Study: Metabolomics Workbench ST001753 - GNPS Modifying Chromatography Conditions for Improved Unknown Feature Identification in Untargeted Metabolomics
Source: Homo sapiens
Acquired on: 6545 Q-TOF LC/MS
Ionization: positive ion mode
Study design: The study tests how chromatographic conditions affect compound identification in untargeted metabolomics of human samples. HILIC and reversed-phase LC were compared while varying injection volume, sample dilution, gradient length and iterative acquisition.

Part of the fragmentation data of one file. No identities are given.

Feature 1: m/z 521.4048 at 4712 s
503.410	44
407.314	65
371.291	37
347.292	57
185.076	148
184.072	1000
139.110	39
137.060	47
127.074	45
104.107	580

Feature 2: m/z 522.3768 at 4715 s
522.383	406
505.421	29
504.347	35
345.277	42
185.075	36
184.072	998
125.000	27
104.107	1000
86.097	65
60.081	30

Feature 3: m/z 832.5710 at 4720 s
832.567	1000
814.555	178
797.547	23
796.546	104
778.535	34
714.472	46
674.435	172
184.072	986
104.108	23
86.096	80

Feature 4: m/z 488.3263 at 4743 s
488.328	188
446.272	58
445.268	1000
427.257	67
246.152	19
245.150	23
210.118	18
195.002	25
176.992	180
145.998	53

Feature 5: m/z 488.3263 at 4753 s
446.272	54
445.363	91
445.266	1000
427.255	83
322.243	254
321.238	206
320.231	53
211.128	144
209.114	105
176.991	141

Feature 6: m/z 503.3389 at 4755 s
485.395	120
467.386	161
407.308	40
371.292	61
318.207	45
317.207	1000
209.113	62
110.104	42
97.100	49
67.053	60

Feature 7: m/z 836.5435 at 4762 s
836.540	1000
801.520	14
800.519	14
778.456	29
777.466	151
689.273	13
653.471	159
184.073	36
86.098	27
71.071	17

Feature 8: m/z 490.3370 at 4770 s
472.315	12
448.286	49
447.283	1000
437.335	12
430.273	14
429.273	150
367.317	37
238.150	13
145.998	41
120.967	11

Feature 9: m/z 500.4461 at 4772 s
500.445	111
429.367	46
283.261	53
184.072	38
165.090	715
146.980	38
109.099	29
97.100	37
72.081	1000
46.065	31

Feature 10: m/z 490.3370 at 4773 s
473.357	18
448.287	75
447.283	1000
431.218	15
429.272	150
427.354	13
367.314	33
145.997	37
120.964	27
60.081	14

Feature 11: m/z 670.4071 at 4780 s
670.404	1000
612.336	77
611.330	901
488.343	25
487.337	332
465.358	20
395.309	21
184.070	16
146.982	27
86.096	199

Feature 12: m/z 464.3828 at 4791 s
464.384	740
429.333	34
411.327	53
401.339	53
295.225	24
184.072	1000
124.999	151
95.086	37
86.097	162
60.082	41

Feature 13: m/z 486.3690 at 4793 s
486.365	905
427.292	967
265.176	139
263.160	126
245.150	343
237.145	162
209.113	303
184.072	133
146.981	1000
86.097	284

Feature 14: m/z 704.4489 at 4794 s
704.445	1000
647.321	17
646.367	65
645.372	455
522.380	19
521.379	239
184.072	199
146.982	25
86.096	35
55.056	21

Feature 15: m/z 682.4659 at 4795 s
651.443	85
650.437	619
623.364	27
623.330	37
394.202	16
370.156	12
335.251	11
185.074	66
184.072	1000
85.101	11

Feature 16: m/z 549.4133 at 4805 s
549.409	729
531.435	40
531.394	38
513.427	29
340.253	41
339.250	1000
325.232	161
233.149	43
184.073	108
139.112	51

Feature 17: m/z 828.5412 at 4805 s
828.535	1000
810.523	72
792.500	20
769.461	166
645.467	91
545.414	18
184.072	403
86.096	55
83.085	17
44.050	16

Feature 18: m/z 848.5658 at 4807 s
848.564	1000
830.552	115
632.381	17
518.319	22
496.337	35
185.075	21
184.073	520
124.998	27
104.106	18
86.096	33

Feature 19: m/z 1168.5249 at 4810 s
1168.519	285
871.392	12
870.386	153
869.384	62
585.264	77
584.257	1000
583.253	952
299.139	21
298.126	12

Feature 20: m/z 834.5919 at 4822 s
834.582	857
816.572	224
798.564	75
716.483	70
676.452	126
185.073	21
184.072	1000
107.087	17
104.107	26
86.095	26

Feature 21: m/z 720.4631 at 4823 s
720.469	100
611.247	38
502.291	365
484.282	43
362.276	57
361.272	1000
219.173	108
184.073	77
142.027	194
44.050	48

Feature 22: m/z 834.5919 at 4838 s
834.582	1000
816.568	209
798.557	44
780.547	30
775.448	33
716.483	73
676.453	92
185.076	31
184.072	802
104.107	77

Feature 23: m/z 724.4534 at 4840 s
724.450	1000
666.376	83
665.377	733
660.422	47
542.391	54
541.385	261
469.212	27
184.072	142
86.096	90
79.053	27

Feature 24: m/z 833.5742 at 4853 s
833.571	939
816.570	97
815.560	268
797.555	103
779.536	25
715.466	42
675.439	44
185.076	125
184.072	1000
104.105	37

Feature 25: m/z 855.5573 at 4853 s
855.554	1000
838.558	29
837.539	37
797.488	32
796.479	162
672.486	79
671.483	23
185.076	17
184.072	148
86.098	15

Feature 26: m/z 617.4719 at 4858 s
617.473	1000
600.458	12
599.461	56
585.414	12
581.453	17
195.097	10
185.077	10
184.072	387
86.095	24
71.074	7

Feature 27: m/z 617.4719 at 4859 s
617.472	1000
600.471	11
599.462	82
585.406	21
581.450	7
319.222	7
279.171	7
184.072	304
121.100	9
104.107	13

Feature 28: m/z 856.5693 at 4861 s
856.563	1000
839.554	8
838.552	66
820.539	5
798.498	15
797.490	156
673.498	70
184.072	181
104.108	21
86.097	35

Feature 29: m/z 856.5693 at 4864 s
856.564	1000
838.552	106
820.544	15
797.491	222
709.797	11
673.498	70
504.300	11
184.072	200
104.106	34
86.097	40

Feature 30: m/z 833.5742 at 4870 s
833.571	1000
816.554	43
815.562	234
798.557	32
797.550	68
675.439	96
674.440	30
185.075	120
184.072	910
86.096	38
